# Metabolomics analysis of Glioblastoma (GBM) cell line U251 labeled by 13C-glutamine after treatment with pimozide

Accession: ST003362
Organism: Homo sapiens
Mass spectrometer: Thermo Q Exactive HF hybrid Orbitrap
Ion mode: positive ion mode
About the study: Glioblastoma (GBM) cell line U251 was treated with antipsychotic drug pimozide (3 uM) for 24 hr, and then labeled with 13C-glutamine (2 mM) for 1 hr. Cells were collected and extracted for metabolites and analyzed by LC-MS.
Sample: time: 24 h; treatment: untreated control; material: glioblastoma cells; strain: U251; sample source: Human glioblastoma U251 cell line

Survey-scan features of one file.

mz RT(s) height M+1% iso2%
209.078 719 4.0e5 - -
144.102 719 2.0e5 - -
60.057 719 1.7e5 - -
269.136 720 3.4e5 - -
357.129 720 2.0e5 - -
419.188 720 1.9e5 - -
61.048 721 1.7e5 - -
327.200 721 3.1e5 - -
257.099 722 2.2e5 - -
523.997 722 1.6e5 - -
223.094 722 1.7e5 - -
131.081 722 1.6e5 - -
238.164 723 4.4e5 - -
275.142 723 4.3e5 22 -
218.138 723 2.7e5 - -
205.154 724 2.5e5 - -
197.079 724 2.0e5 - -
252.144 725 9.0e5 - -
235.117 725 2.8e5 - -
220.118 727 3.3e5 - -
155.154 727 3.8e5 - -
284.170 729 1.0e6 15 -
358.206 730 2.1e5 - -
254.159 730 2.8e5 - -
237.133 731 2.4e5 - -
270.191 732 2.1e5 - -
828.086 733 7.7e5 79 -
827.754 733 2.5e5 - -
831.917 733 1.8e5 - -
828.253 733 7.9e5 - -
709.787 733 2.9e5 - -
710.360 733 1.8e5 - -
709.931 733 3.9e5 - -
828.587 734 3.5e5 - -
228.099 734 2.9e5 - -
827.920 734 6.9e5 17 -
710.217 734 2.9e5 - -
831.750 734 2.1e5 - -
710.074 734 3.5e5 - -
831.584 734 1.5e5 - -
191.127 735 2.1e5 - -
257.099 745 7.9e5 11 -
190.089 745 6.9e5 9 -
217.106 745 2.0e5 - -
336.250 745 1.6e5 - -
280.263 746 3.7e5 19 -
296.258 746 2.9e5 22 -
313.142 746 1.9e5 - -
283.282 748 1.6e5 - -
443.224 749 1.8e5 - -
362.216 749 1.5e5 - -
282.278 749 8.9e5 - -
385.183 749 4.0e5 - -
311.146 749 2.9e5 - -
313.161 749 2.6e5 - -
459.222 749 2.5e5 27 -
279.159 749 2.3e5 - -
377.227 749 2.1e5 - -
489.231 749 2.0e5 - -
392.227 749 2.0e5 - -
369.187 749 1.8e5 - -
421.254 749 1.6e5 - -
288.180 749 1.5e5 - -
397.183 749 1.7e5 - -
415.194 749 3.3e5 - -
410.237 749 2.6e5 - -
348.200 749 1.9e5 - -
399.198 749 1.6e5 - -
181.122 749 1.8e5 - -
172.133 750 3.7e5 - -
276.180 750 1.9e5 - -
417.209 750 1.7e5 - -
260.149 750 2.9e5 - -
306.190 750 2.8e5 - -
396.221 750 2.2e5 28 -
403.194 750 5.4e5 20 -
341.156 750 3.9e5 19 -
359.167 750 3.8e5 20 -
318.190 750 3.3e5 - -
113.059 750 2.9e5 - -
334.185 750 2.9e5 - -
149.023 750 2.6e5 - -
401.178 750 2.5e5 - -
155.106 750 2.4e5 - -
365.227 750 2.3e5 - -
274.273 750 1.9e5 - -
433.207 750 1.8e5 - -
131.070 750 1.8e5 - -
447.160 750 1.8e5 - -
339.140 750 1.7e5 - -
97.065 750 8.3e5 8 -
336.201 750 5.5e5 20 -
111.080 750 5.2e5 - -
262.164 750 4.9e5 - -
373.124 750 3.2e5 - -
171.101 750 3.1e5 - -
327.140 750 3.0e5 - -
153.091 750 3.0e5 - -
380.227 750 2.8e5 - -
274.164 750 2.8e5 - -
121.101 750 2.5e5 - -
343.171 750 2.4e5 - -
393.223 750 1.8e5 - -
165.090 750 1.8e5 - -
392.287 750 1.8e5 - -
823.759 750 1.7e5 - -
127.075 750 1.6e5 - -
299.146 750 1.6e5 - -
439.264 750 1.6e5 - -
488.269 750 1.5e5 - -
211.132 750 1.5e5 - -
375.140 750 1.5e5 - -
551.270 750 1.5e5 - -
109.101 750 2.7e5 - -
391.283 751 6.1e5 - -
352.196 751 4.9e5 22 -
340.195 751 4.5e5 24 -
99.044 751 4.5e5 - -
290.159 751 4.1e5 - -
292.175 751 3.7e5 - -
95.085 751 3.4e5 - -
324.201 751 3.4e5 28 -
435.161 751 3.2e5 - -
354.211 751 3.2e5 24 -
414.233 751 3.1e5 26 -
477.231 751 2.8e5 - -
431.191 751 2.8e5 - -
227.127 751 2.7e5 - -
248.149 751 2.5e5 - -
366.210 751 2.3e5 - -
295.114 751 2.2e5 - -
371.314 751 2.2e5 - -
398.237 751 2.2e5 - -
493.224 751 2.1e5 - -
426.233 751 2.1e5 - -
338.217 751 2.0e5 - -
428.248 751 1.9e5 - -
381.223 751 1.8e5 - -
179.106 751 1.7e5 - -
350.215 751 1.7e5 - -
241.143 751 1.6e5 - -
509.198 751 1.5e5 - -
329.156 751 9.2e5 15 -
357.151 751 5.5e5 18 -
419.192 751 5.2e5 18 -
420.318 751 4.6e5 21 -
280.175 751 2.9e5 - -
139.075 751 2.7e5 - -
304.175 751 2.5e5 - -
371.167 751 1.9e5 - -
457.270 751 1.8e5 - -
278.159 751 5.7e5 - -
170.117 751 2.3e5 - -
101.059 751 3.3e5 - -
141.091 751 3.1e5 - -
477.367 751 2.6e5 36 -
188.128 751 2.4e5 - -
287.146 751 2.2e5 - -
245.137 751 1.6e5 - -
345.151 751 1.2e6 17 -
361.125 751 5.6e5 - -
287.089 751 5.2e5 - -
285.130 751 5.1e5 15 -
441.296 751 4.8e5 31 -
115.075 751 4.1e5 - -
109.065 751 3.0e5 - -
266.159 751 2.7e5 - -
297.130 751 2.5e5 - -
303.141 751 1.9e5 - -
187.096 751 1.6e5 - -
213.111 751 1.6e5 - -
271.115 751 1.0e6 - -
169.086 751 8.8e5 - -
183.101 751 5.4e5 - -
283.115 751 5.1e5 14 -
299.089 751 3.2e5 - -
117.091 752 2.9e5 - -
210.110 752 2.3e5 - -
823.592 752 1.9e5 - -
210.170 753 9.1e5 11 -
255.120 753 1.5e5 - -
721.503 753 6.5e5 - -
239.125 753 3.4e5 14 -
663.451 755 7.4e5 49 12
722.506 755 3.2e5 - -
685.431 755 3.0e5 50 -
694.491 755 2.1e5 44 -
377.145 755 1.8e5 13 -
271.079 755 1.5e5 - -
144.982 756 2.8e5 - -
272.185 757 3.1e5 - -
234.133 758 1.7e5 - -
402.232 760 1.8e5 19 -
267.120 761 4.2e5 14 -
284.109 762 1.5e5 - -
268.175 763 7.8e5 14 -
314.216 767 1.6e5 - -
328.195 767 7.2e5 18 -
209.078 767 3.5e5 8 -
155.974 767 2.7e5 - -
